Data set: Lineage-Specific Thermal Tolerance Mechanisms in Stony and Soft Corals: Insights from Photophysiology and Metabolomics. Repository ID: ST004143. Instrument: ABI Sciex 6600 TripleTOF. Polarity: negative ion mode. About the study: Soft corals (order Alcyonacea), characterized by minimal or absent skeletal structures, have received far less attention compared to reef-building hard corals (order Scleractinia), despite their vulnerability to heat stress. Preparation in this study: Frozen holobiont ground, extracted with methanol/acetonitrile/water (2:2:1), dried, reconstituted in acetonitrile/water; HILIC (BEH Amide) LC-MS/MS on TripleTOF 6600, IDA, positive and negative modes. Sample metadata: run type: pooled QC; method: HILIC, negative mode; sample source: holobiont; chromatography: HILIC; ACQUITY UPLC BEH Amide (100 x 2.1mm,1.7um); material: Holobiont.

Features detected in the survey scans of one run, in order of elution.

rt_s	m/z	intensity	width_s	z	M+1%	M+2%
107	273.185	8.1e3	9	-	-	-
107	699.356	7.9e3	18	-	-	-
107	824.657	7.6e3	5	-	-	-
107	673.341	5.6e3	14	-	-	-
107	892.604	5.0e3	6	-	-	-
107	237.051	4.5e3	21	-	-	-
107	454.127	3.0e3	6	-	-	-
108	187.024	3.6e4	37	-	-	-
108	870.660	2.1e4	7	-	-	-
108	337.236	1.8e4	3	-	-	-
108	868.641	1.3e4	5	1	45	-
108	354.118	1.2e4	11	-	-	-
108	255.060	1.1e4	20	-	-	-
108	228.034	1.0e4	8	-	-	-
108	284.043	8.7e3	9	-	-	-
108	214.031	7.1e3	27	-	-	-
108	595.186	5.2e3	6	-	-	-
108	454.209	3.7e3	7	-	-	-
108	881.635	3.4e3	7	-	-	-
109	558.192	4.3e4	10	1	27	10
109	845.608	3.3e4	9	-	-	-
109	349.201	2.7e4	6	1	23	-
109	832.595	2.4e4	8	-	-	-
109	856.640	2.4e4	7	-	-	-
109	857.618	2.2e4	7	-	-	-
109	392.142	1.9e4	7	-	-	-
109	937.563	1.9e4	5	1	71	-
109	101.024	1.8e4	9	-	-	-
109	538.262	1.6e4	5	-	-	-
109	131.034	1.5e4	9	-	-	-
109	419.127	1.2e4	36	-	-	-
109	71.014	7.9e3	12	-	-	-
109	834.599	7.9e3	9	1	46	-
109	332.098	7.0e3	9	-	-	-
109	216.051	4.5e3	27	-	-	-
109	579.191	3.7e3	10	-	-	-
109	900.636	4.3e4	8	1	50	17
109	794.608	3.0e4	7	1	43	-
109	859.615	2.7e4	16	-	-	-
109	581.200	2.2e4	5	1	35	-
109	387.087	2.1e4	23	-	-	-
109	857.605	2.0e4	12	-	-	-
109	521.286	1.7e4	11	-	-	-
109	305.174	1.1e4	5	-	-	-
109	84.009	1.1e4	8	-	-	-
109	331.190	1.0e4	3	-	-	-
109	227.033	1.0e4	12	-	-	-
109	494.238	9.5e3	4	-	-	-
109	371.108	9.5e3	30	-	-	-
109	849.464	9.3e3	10	1	50	-
109	232.030	8.2e3	11	-	-	-
109	413.179	7.2e3	14	-	-	-
109	89.024	6.4e3	11	-	-	-
109	291.144	6.0e3	11	-	-	-
109	498.195	5.7e3	10	-	-	-
109	527.252	5.2e3	7	-	-	-
109	403.093	4.9e3	15	-	-	-
109	256.084	4.5e3	11	-	-	-
109	338.074	4.1e3	4	-	-	-
109	867.617	4.1e3	4	-	-	-
109	487.290	3.5e3	4	-	-	-
109	904.600	3.2e3	9	-	-	-
110	305.086	3.2e4	10	-	-	-
110	818.585	2.8e4	8	1	67	46
110	842.630	2.2e4	7	1	46	-
110	909.560	1.7e4	16	-	-	-
110	191.019	1.3e4	27	-	-	-
110	350.108	1.3e4	9	-	-	-
110	463.153	1.3e4	11	-	-	-
110	878.614	5.4e3	5	1	68	-
110	458.139	4.8e3	7	-	-	-
110	884.609	4.7e3	5	-	-	-
110	200.003	4.7e3	7	-	-	-
110	261.017	4.6e3	9	-	-	-
110	883.650	3.7e3	7	-	-	-
110	168.015	3.6e3	8	-	-	-
110	694.400	3.5e3	6	-	-	-
110	562.132	3.4e3	10	-	-	-
110	476.133	3.2e3	9	-	-	-
111	234.044	3.7e4	31	1	12	-
111	356.145	3.5e4	12	1	20	-
111	377.119	3.1e4	11	-	-	-
111	367.210	3.0e4	7	1	24	-
111	264.063	1.8e4	12	-	-	-
111	423.106	1.8e4	11	1	22	-
111	780.589	1.5e4	9	1	48	-
111	572.171	1.4e4	13	1	40	-
111	913.589	1.3e4	8	-	-	-
111	167.082	1.3e4	14	-	-	-
111	453.124	1.2e4	9	-	-	-
111	940.613	1.1e4	13	1	70	-
111	821.608	1.0e4	8	1	84	-
111	421.093	9.1e3	13	-	-	-
111	323.185	6.8e3	7	-	-	-
111	517.302	6.0e3	6	-	-	-
111	926.645	6.0e3	12	-	-	-
111	373.200	5.2e3	3	-	-	-
111	363.180	4.8e3	32	-	-	-
111	841.603	4.5e3	3	-	-	-
111	321.170	4.5e3	11	-	-	-
111	376.117	4.2e3	7	-	-	-
111	623.165	3.5e3	7	-	-	-
111	378.093	3.0e4	25	-	-	-
111	522.270	3.0e4	11	1	31	-
111	148.007	2.5e4	24	-	-	-
111	850.594	2.2e4	8	1	61	-
111	337.070	2.2e4	13	-	-	-
111	653.376	1.6e4	11	1	32	-
111	817.567	1.6e4	5	-	-	-
111	894.589	1.6e4	7	1	59	-
111	265.056	1.5e4	25	-	-	-
111	581.173	9.6e3	5	-	-	-
111	287.072	6.5e3	15	-	-	-
111	397.184	5.9e3	22	-	-	-
111	228.078	5.7e3	26	-	-	-
111	768.597	4.8e3	5	-	-	-
111	266.035	3.3e3	5	-	-	-
111	117.929	3.0e3	3	-	-	-
112	896.605	3.7e4	9	1	57	-
112	754.579	2.5e4	7	1	41	-
112	462.117	1.9e4	15	-	-	-
112	790.548	1.5e4	11	-	-	-
112	544.169	8.7e3	13	-	-	-
112	583.357	5.6e3	7	-	-	-
112	384.109	4.1e3	13	-	-	-
113	864.574	2.0e4	7	1	58	-
113	908.566	1.8e4	7	-	-	-
113	793.583	1.7e4	7	-	-	-
113	791.563	1.2e4	7	1	65	-
113	317.211	8.5e3	3	-	-	-
113	736.526	4.4e3	21	-	-	-
113	507.278	3.3e3	5	-	-	-
113	339.086	3.1e3	8	-	-	-
113	395.169	3.1e3	25	-	-	-
113	789.546	1.7e4	7	-	-	-
113	910.578	1.5e4	9	-	-	-
113	365.196	1.4e4	14	-	-	-
113	762.528	1.1e4	7	1	52	77
113	152.037	9.9e3	11	-	-	-
113	804.553	9.4e3	4	-	-	-
113	366.196	7.9e3	12	-	-	-
113	711.192	7.4e3	28	-	-	-
113	328.113	6.5e3	10	-	-	-
113	1059.646	6.3e3	7	-	-	-
113	914.599	5.3e3	4	1	70	-
113	139.051	5.1e3	21	-	-	-
113	880.630	4.8e3	11	-	-	-
113	363.129	4.2e3	24	-	-	-
113	273.221	4.1e3	3	-	-	-
113	707.500	3.8e3	7	-	-	-
113	507.273	3.5e3	7	-	-	-
114	381.263	3.2e4	12	-	-	-
114	884.565	1.0e4	4	-	-	-
114	810.560	9.5e3	9	-	-	-
114	256.050	4.2e3	7	-	-	-
114	245.035	3.6e3	8	-	-	-
115	786.571	1.3e4	5	1	42	-
115	1038.569	3.2e3	6	1	100	-
115	243.044	2.0e4	18	1	15	-
115	355.113	1.7e4	30	-	-	-
115	138.021	1.5e4	11	-	-	-
115	800.539	1.4e4	4	-	-	-
115	902.599	1.1e4	6	1	61	-
115	811.557	8.0e3	10	-	-	-
115	882.558	6.3e3	5	-	-	-
115	337.102	4.3e3	17	-	-	-
115	712.194	4.0e3	27	-	-	-
115	809.578	3.7e3	4	-	-	-
115	283.066	2.8e3	3	-	-	-
115	174.041	2.6e3	6	-	-	-
115	364.117	2.6e3	7	-	-	-
116	816.547	3.7e4	6	1	51	-
116	866.587	1.4e4	9	1	63	-
116	772.555	1.1e4	5	1	48	-
116	803.555	1.0e4	9	-	-	-
116	862.569	5.7e3	9	-	-	-
116	681.488	4.6e3	6	-	-	-
117	775.531	1.7e4	6	1	57	-
117	144.012	1.4e4	7	-	-	-
117	838.562	1.3e4	3	1	45	-
117	861.588	8.7e3	8	-	-	-
117	382.266	8.3e3	9	-	-	-
117	862.579	8.1e3	9	-	-	-
117	766.559	6.9e3	8	-	-	-
117	874.609	5.3e3	8	-	-	-
117	415.099	5.0e3	5	-	-	-
117	960.571	4.6e3	26	-	-	-
117	805.559	4.3e3	9	-	-	-
117	664.367	4.0e3	8	-	-	-
117	199.057	3.9e3	5	-	-	-
117	848.593	3.7e3	5	-	-	-
117	388.160	3.7e3	5	-	-	-
117	645.386	3.2e3	5	-	-	-
117	121.029	3.1e3	26	-	-	-
117	1022.563	2.9e3	5	-	-	-
117	364.080	2.8e3	12	-	-	-
117	411.140	2.7e3	8	-	-	-
117	379.113	2.7e3	5	-	-	-
117	890.593	2.3e3	4	-	-	-
117	858.604	3.2e4	13	-	-	-
117	932.543	2.4e4	28	1	51	-
117	840.576	1.7e4	7	1	56	84
117	339.119	9.2e3	30	-	-	-
117	368.116	7.3e3	14	-	-	-
117	374.073	5.9e3	22	-	-	-
117	996.555	5.7e3	14	-	-	-
117	834.575	4.7e3	7	-	-	-
117	344.144	4.6e3	12	-	-	-
117	408.108	3.9e3	10	-	-	-
117	784.558	3.3e3	3	-	-	-
117	1045.551	3.0e3	9	-	-	-
118	1018.576	2.2e4	25	1	61	-
118	800.569	2.0e4	5	-	-	-
118	844.594	1.2e4	6	-	-	-
118	846.594	7.1e3	8	-	-	-
118	833.593	6.2e3	4	-	-	-
118	242.176	6.0e3	5	-	-	-
118	239.065	5.5e3	44	-	-	-
118	323.018	4.9e3	13	-	-	-
118	304.069	3.6e3	12	-	-	-
118	847.586	3.6e3	8	-	-	-
118	587.343	2.6e3	5	-	-	-
119	394.295	2.8e4	10	1	27	-
119	814.562	2.3e4	14	1	55	-
119	992.563	1.9e4	16	-	-	-
119	798.560	1.5e4	7	1	46	-
119	967.520	1.0e4	9	1	53	-
119	929.525	7.2e3	24	1	58	-
119	603.339	3.0e3	7	-	-	-
119	738.510	2.8e3	6	-	-	-
119	388.089	2.5e3	6	-	-	-
119	147.044	2.5e3	6	-	-	-
119	889.587	2.3e3	3	-	-	-
119	931.540	4.2e4	27	-	-	-
119	373.070	2.7e4	25	-	-	-
119	567.140	2.2e4	24	1	29	12
119	483.269	1.1e4	13	1	26	-
119	989.545	5.6e3	13	1	67	-
119	739.428	5.3e3	9	-	-	-
119	794.553	3.9e3	5	-	-	-
119	609.184	3.2e3	14	-	-	-
119	545.164	2.9e3	11	-	-	-
120	804.604	1.9e4	5	1	46	-
120	818.582	1.5e4	6	1	51	27
120	605.354	1.3e4	16	1	38	-
120	806.580	6.7e3	7	1	59	39
120	772.511	4.4e3	7	-	-	-
120	907.540	3.6e3	17	-	-	-
120	375.074	3.2e3	8	-	-	-
120	774.528	2.9e3	7	-	-	-
120	313.101	2.4e3	5	-	-	-
121	342.127	2.7e4	13	1	18	-
121	94.981	1.4e4	26	-	-	-
121	817.570	8.6e3	5	-	-	-
121	504.325	4.9e3	8	-	-	-
121	792.251	3.2e3	7	-	-	-
121	678.355	3.0e3	3	-	-	-
121	294.133	2.2e3	5	-	-	-
121	153.066	2.1e4	10	-	-	-
121	193.028	1.6e4	25	-	-	-
121	166.017	1.5e4	26	-	-	-
121	280.076	1.3e4	14	-	-	-
121	126.056	1.3e4	11	-	-	-
121	525.270	1.2e4	17	1	32	-
121	76.970	1.1e4	19	-	-	-
121	267.123	9.7e3	12	-	-	-
121	237.042	6.9e3	9	-	-	-
121	623.355	5.7e3	16	-	-	-
121	945.527	3.8e3	15	-	-	-
121	971.570	3.2e3	5	-	-	-
121	821.569	2.9e3	3	-	-	-
121	377.152	2.3e3	15	-	-	-
121	281.247	2.2e3	15	-	-	-
121	388.086	2.2e3	7	-	-	-
122	790.555	1.2e4	6	-	-	-
122	969.538	1.1e4	12	1	58	53
122	255.054	1.1e4	9	-	-	-
122	307.190	9.8e3	18	-	-	-
122	527.208	6.8e3	7	1	44	-
122	233.025	6.5e3	13	-	-	-
122	281.071	6.0e3	5	-	-	-
122	415.097	5.8e3	16	-	-	-
122	523.252	5.5e3	9	-	-	-
122	558.137	5.1e3	7	-	-	-
122	793.542	5.0e3	5	-	-	-
122	442.091	4.7e3	17	-	-	-
122	316.051	4.5e3	7	-	-	-
122	430.132	4.1e3	14	-	-	-
122	482.143	4.1e3	7	-	-	-
122	1104.555	4.1e3	7	1	62	-
122	777.577	3.8e3	3	-	-	-
122	256.236	3.4e3	26	-	-	-
122	289.030	3.4e3	11	-	-	-
122	438.156	3.3e3	9	-	-	-
122	361.069	3.1e3	7	-	-	-
122	380.109	2.9e3	26	-	-	-
122	576.243	2.9e3	17	-	-	-
122	554.272	2.9e3	19	-	-	-
122	416.058	2.7e3	5	-	-	-
122	284.266	2.5e3	18	-	-	-
122	260.077	2.4e3	36	-	-	-
122	401.100	2.4e3	8	-	-	-
122	482.257	2.3e3	5	-	-	-
122	208.048	2.3e3	9	-	-	-
122	452.080	2.3e3	6	-	-	-
123	492.307	2.5e4	7	1	25	-
123	462.296	1.5e4	37	-	-	-
123	512.132	1.4e4	15	1	26	-
123	527.254	1.2e4	10	-	-	-
123	607.181	1.0e4	16	1	61	-
123	544.158	8.9e3	11	-	-	-
123	326.081	8.2e3	7	-	-	-
123	299.070	7.4e3	8	-	-	-
123	764.353	7.2e3	4	1	47	-
123	485.176	5.9e3	11	-	-	-
123	211.061	5.0e3	25	-	-	-
123	215.038	4.9e3	9	-	-	-
123	744.480	4.7e3	5	-	-	-
123	559.306	4.6e3	7	-	-	-
123	162.022	4.4e3	23	-	-	-
123	650.322	4.2e3	3	-	-	-
123	245.057	3.9e3	11	-	-	-
123	331.107	3.7e3	10	-	-	-
123	428.061	3.1e3	7	-	-	-
123	183.008	3.1e3	11	-	-	-
123	840.217	2.8e3	6	-	-	-
123	550.309	2.8e3	5	-	-	-
123	336.226	2.8e3	3	-	-	-
123	450.297	2.6e3	5	-	-	-
123	905.527	2.4e3	8	-	-	-
123	780.197	2.3e3	5	-	-	-
123	399.049	2.2e3	5	-	-	-
123	477.307	4.0e4	5	1	30	-
123	157.991	3.5e4	9	1	6	-
123	668.205	1.5e4	18	1	64	-
123	79.957	1.4e4	11	-	-	-
123	577.319	1.4e4	11	1	34	-
123	490.290	5.2e3	11	-	-	-
123	638.328	4.3e3	7	-	-	-
123	140.010	3.0e3	8	-	-	-
123	254.011	2.8e3	7	-	-	-
123	411.236	2.6e3	13	-	-	-
123	132.081	2.6e3	4	-	-	-
124	240.018	1.2e4	17	-	-	-
124	232.027	1.1e4	8	-	-	-
124	922.560	4.5e3	5	-	-	-
124	207.983	3.5e3	5	-	-	-
124	703.162	2.8e3	8	-	-	-
124	601.267	2.8e3	12	-	-	-
125	685.490	9.4e3	5	1	36	-
125	248.188	2.8e3	40	-	-	-
125	227.200	2.6e3	32	-	-	-
125	972.541	2.2e3	9	-	-	-
125	201.086	2.1e3	5	-	-	-
125	667.202	2.8e4	17	-	-	-
125	182.046	2.0e4	25	-	-	-
125	637.326	1.2e4	9	-	-	-
125	174.003	9.6e3	9	-	-	-
125	235.002	8.8e3	8	-	-	-
125	129.019	8.7e3	58	-	-	-
125	556.121	4.7e3	7	-	-	-
125	328.098	3.4e3	3	-	-	-
126	498.117	1.8e4	38	-	-	-
126	728.296	1.4e4	9	1	35	18
126	447.105	7.0e3	9	-	-	-
126	446.103	5.3e3	18	-	-	-
126	518.033	3.8e3	6	-	-	-
126	257.076	2.7e3	7	-	-	-
126	236.992	2.6e3	11	-	-	-
126	798.547	2.4e3	4	-	-	-
127	173.009	1.8e4	7	-	-	-
127	833.571	9.6e3	7	-	-	-
127	923.557	8.6e3	11	1	49	41
127	312.070	8.0e3	10	-	-	-
127	895.525	6.8e3	9	1	51	39
127	609.295	4.8e3	8	1	41	-
127	838.574	3.1e3	3	-	-	-
127	585.291	2.3e3	3	-	-	-
127	627.281	6.5e3	8	-	-	-
127	465.278	4.2e3	5	-	-	-
127	862.610	3.6e3	7	-	-	-
128	680.511	2.6e4	3	1	36	-
128	330.081	6.9e3	11	-	-	-
128	219.175	4.3e3	97	-	-	-
129	368.090	3.8e3	7	-	-	-
129	845.606	2.7e3	9	-	-	-
129	546.337	2.7e3	16	-	-	-
129	237.034	2.5e3	6	-	-	-
129	427.108	2.4e3	7	-	-	-
129	635.365	2.9e4	7	1	35	7
129	1043.542	2.4e4	7	1	67	35
129	791.566	1.5e4	5	1	57	-
129	983.571	6.5e3	5	1	58	-
129	805.545	4.1e3	4	-	-	-
129	717.265	3.5e3	7	-	-	-
129	362.066	2.9e3	8	-	-	-
129	628.288	2.4e3	8	-	-	-
129	964.684	2.1e3	5	-	-	-
130	165.055	1.8e4	9	-	-	-
130	530.143	1.6e4	23	1	30	-
